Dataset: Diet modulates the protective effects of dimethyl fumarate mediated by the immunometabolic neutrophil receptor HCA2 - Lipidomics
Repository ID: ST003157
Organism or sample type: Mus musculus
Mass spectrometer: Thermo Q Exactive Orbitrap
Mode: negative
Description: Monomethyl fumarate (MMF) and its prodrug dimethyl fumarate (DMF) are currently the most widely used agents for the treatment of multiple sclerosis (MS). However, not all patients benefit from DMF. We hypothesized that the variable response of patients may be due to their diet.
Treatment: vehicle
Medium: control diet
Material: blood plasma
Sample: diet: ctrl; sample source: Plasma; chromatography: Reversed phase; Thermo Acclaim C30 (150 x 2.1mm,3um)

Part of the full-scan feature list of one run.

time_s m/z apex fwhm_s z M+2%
1056 960.7504 7.0e5 11 1 18
1056 1028.7362 1.3e5 11 1 -
1056 812.6602 1.1e5 13 1 -
1056 932.7266 1.1e5 17 1 -
1056 958.7425 9.9e4 17 1 -
1056 1096.7228 6.8e4 11 1 -
1056 1191.7899 6.5e4 17 1 30
1056 1164.7112 6.1e4 11 1 -
1056 708.6563 5.9e4 15 - -
1056 931.7231 5.5e4 17 - -
1056 668.6176 5.2e4 11 - -
1056 1232.6976 5.0e4 11 1 -
1056 1190.7235 4.0e4 15 1 -
1059 986.7646 4.8e5 15 1 -
1059 678.6460 2.4e5 9 1 -
1059 1123.7894 1.3e5 22 1 34
1059 1054.7490 8.9e4 15 1 -
1059 900.7125 7.4e4 25 1 -
1059 1004.7732 4.9e4 17 1 -
1059 632.6398 4.4e4 9 - -
1059 905.7066 3.9e4 17 1 43
1059 1122.7370 3.9e4 9 - -
1060 745.6195 1.1e5 12 1 -
1060 834.6447 1.0e5 13 1 -
1060 1048.7673 8.2e4 15 1 -
1062 1037.7823 4.1e4 36 - -
1064 845.6534 1.1e5 11 1 -
1064 982.7992 8.6e4 11 1 -
1064 1149.8038 6.6e4 27 1 37
1064 1050.6274 4.4e4 6 - -
1064 674.6497 4.2e4 13 - -
1064 1029.7820 3.7e4 13 - -
1066 672.6111 4.6e5 11 1 35
1066 699.6300 4.4e5 11 1 10
1066 786.6433 2.5e5 17 1 16
1066 652.6290 1.3e5 11 1 -
1066 720.6558 1.0e5 13 1 -
1066 854.6322 5.6e4 17 1 -
1066 750.6275 4.7e4 11 - -
1066 798.5388 4.5e4 11 - -
1066 669.6199 4.4e4 19 1 -
1066 800.5362 4.0e4 11 - -
1069 936.7481 6.5e4 9 1 -
1069 871.6712 4.1e4 16 - -
1071 736.6864 5.8e4 9 1 -
1071 963.7666 5.3e4 20 1 -
1071 848.6798 3.9e4 21 1 -
1073 726.6655 2.5e5 17 1 17
1073 716.6360 9.1e4 14 1 37
1076 680.6591 2.6e5 12 1 -
1076 836.6570 1.9e5 10 1 16
1076 392.3905 4.7e4 10 - -
1076 743.6556 4.7e4 17 1 -
1076 904.6454 4.4e4 12 1 -
1078 738.6641 3.2e5 10 1 13
1078 812.5341 2.6e5 12 1 30
1078 762.6250 2.4e5 10 1 -
1078 810.5370 2.2e5 12 1 -
1078 808.6150 2.1e5 10 1 -
1078 708.6530 1.8e5 10 1 -
1078 793.5549 1.5e5 12 1 -
1078 874.6934 1.4e5 21 1 16
1078 776.5443 1.4e5 12 1 -
1078 942.8133 1.3e5 10 1 32
1078 776.5760 1.2e5 12 1 69
1078 924.7110 1.0e5 20 1 23
1078 710.6685 8.3e4 14 1 -
1078 728.5581 6.8e4 12 1 107
1078 771.6648 5.4e4 12 1 39
1078 1132.8031 4.8e4 32 - -
1078 756.6753 4.5e4 14 - -
1078 612.8712 4.0e4 178 - -
1078 678.6434 3.9e4 14 - -
1081 1004.7721 2.4e5 12 1 27
1081 783.5265 1.2e5 12 1 -
1081 1072.7570 6.3e4 9 1 -
1083 884.7239 1.3e5 11 1 -
1083 686.4290 6.7e4 66 1 -
1083 955.7164 4.3e4 15 1 -
1083 838.7173 4.1e4 9 - -
1083 974.7620 4.0e4 13 1 -
1083 976.7746 3.9e4 18 - -
1083 758.6102 3.8e4 11 - -
1085 859.6687 2.0e5 8 1 17
1085 890.6909 1.3e5 20 1 16
1085 887.7282 1.2e5 18 1 -
1085 812.6590 1.0e5 12 1 15
1085 1030.7892 6.9e4 15 1 34
1089 916.7076 1.5e5 20 1 17
1089 980.7754 1.4e5 11 1 -
1089 885.6889 6.1e4 11 1 -
1096 1012.7803 5.8e5 12 1 -
1096 1080.7669 1.2e5 12 1 -
1096 900.7123 6.9e4 27 - -
1096 1148.7544 6.5e4 12 1 -
1096 1216.7414 6.0e4 12 1 -
1096 1284.7275 3.9e4 12 1 -
1098 1038.7941 1.3e5 17 1 -
1098 764.6429 4.9e4 10 - -
1098 683.6348 4.2e4 10 - -
1098 1106.7824 3.8e4 17 1 -
1101 686.6265 4.9e5 10 1 37
1101 713.6455 4.5e5 12 1 13
1101 666.6447 1.4e5 14 1 -
1101 868.7452 8.7e4 9 - -
1101 814.5518 4.5e4 10 - -
1101 812.5555 4.2e4 10 - -
1103 740.6818 1.5e5 17 1 -
1103 862.6143 4.9e4 12 1 -
1105 694.6755 1.2e5 15 1 -
1105 730.6530 4.3e4 12 1 -
1105 1054.7863 3.9e4 70 - -
1105 704.4310 3.9e4 69 1 38
1108 1011.8190 8.8e4 20 1 -
1108 1151.8213 8.6e4 20 1 32
1108 676.3998 6.8e4 66 1 42
1108 724.6864 6.4e4 13 1 -
1108 648.3684 5.0e4 60 - -
1108 985.8015 4.5e4 17 - -
1108 1464.6903 3.7e4 13 1 -
1110 662.6494 5.0e5 10 1 10
1110 1014.7942 2.8e5 17 1 -
1110 698.6265 2.7e5 10 1 34
1110 725.6456 2.4e5 10 1 -
1110 1056.7667 1.7e5 13 1 33
1110 938.7620 8.9e4 10 1 -
1110 1124.7545 8.9e4 15 1 36
1110 1192.7412 7.5e4 13 1 40
1110 1082.7792 5.8e4 20 1 -
1110 1260.7274 5.8e4 13 1 46
1110 1328.7133 4.7e4 20 1 45
1110 1396.7030 4.5e4 20 1 40
1110 1150.7659 3.8e4 29 - -
1113 844.7456 5.4e4 8 - -
1113 870.7604 5.1e4 18 - -
1113 1010.7171 4.4e4 10 1 -
1118 964.7802 1.2e5 22 1 -
1118 743.6042 6.1e4 9 1 -
1118 679.5722 4.4e4 9 - -
1121 991.7974 9.6e4 32 - -
1123 945.6812 3.7e4 9 - -
1125 846.7612 5.1e4 12 - -
1127 814.6749 4.4e4 18 1 -
1130 680.6604 1.6e5 14 1 -
1130 710.6712 1.2e5 11 1 -
1130 873.6862 7.5e4 11 1 -
1130 664.6652 5.6e4 14 1 -
1130 1032.8097 5.6e4 12 1 40
1133 505.5014 1.5e5 11 - -
1133 1036.7312 4.1e4 11 1 -
1136 738.7025 8.6e4 14 1 -
1136 784.7085 3.9e4 11 - -
1138 722.6714 1.5e5 14 1 -
1138 1008.8042 4.3e4 20 1 -
1141 676.6652 6.9e4 14 1 -
1141 731.6024 5.9e4 11 - -
1141 712.6428 3.9e4 17 1 -
1144 1040.8095 1.9e5 14 1 -
1144 996.8275 1.2e5 95 1 -
1144 1108.7927 4.5e4 14 1 -
1144 850.9063 3.8e4 105 - -
1147 887.7022 1.7e5 11 - -
1149 860.8517 2.5e5 95 1 7
1149 834.8525 8.1e4 97 1 -
1149 780.8795 5.9e4 78 - -
1149 1012.7288 5.1e4 14 1 -
1149 1176.8824 4.2e4 19 1 30
1149 782.9172 3.9e4 70 - -
1149 714.9301 3.8e4 105 - -
1152 942.8561 1.4e5 70 1 -
1152 850.8226 1.0e5 95 - -
1152 1064.8155 7.7e4 128 - -
1152 902.8414 6.1e4 94 1 -
1152 932.8271 6.0e4 103 - -
1152 970.8281 4.8e4 80 - -
1152 1000.8143 4.7e4 90 - -
1152 916.8565 4.1e4 122 - -
1152 820.7435 3.9e4 11 - -
1155 792.8637 3.7e5 95 1 6
1155 1016.8094 2.7e5 28 1 -
1155 806.8794 2.1e5 95 - -
1155 928.8405 1.9e5 70 1 -
1155 1042.8237 1.4e5 25 1 -
1155 782.8348 1.3e5 112 1 34
1155 698.8759 1.3e5 80 - -
1155 1010.8432 1.0e5 92 - -
1155 766.8640 9.8e4 122 - -
1155 966.7885 9.0e4 11 1 -
1155 1084.7961 8.0e4 28 1 -
1155 918.8112 8.0e4 70 - -
1155 796.8506 7.8e4 119 - -
1155 986.8005 6.6e4 68 - -
1155 768.9028 6.1e4 145 - -
1155 712.8919 6.1e4 98 - -
1155 864.8391 6.0e4 103 1 37
1155 918.7197 5.3e4 25 1 -
1155 848.8677 4.9e4 80 - -
1155 724.6848 4.9e4 17 - -
1155 809.8546 4.8e4 137 1 -
1155 1152.7826 4.6e4 14 1 -
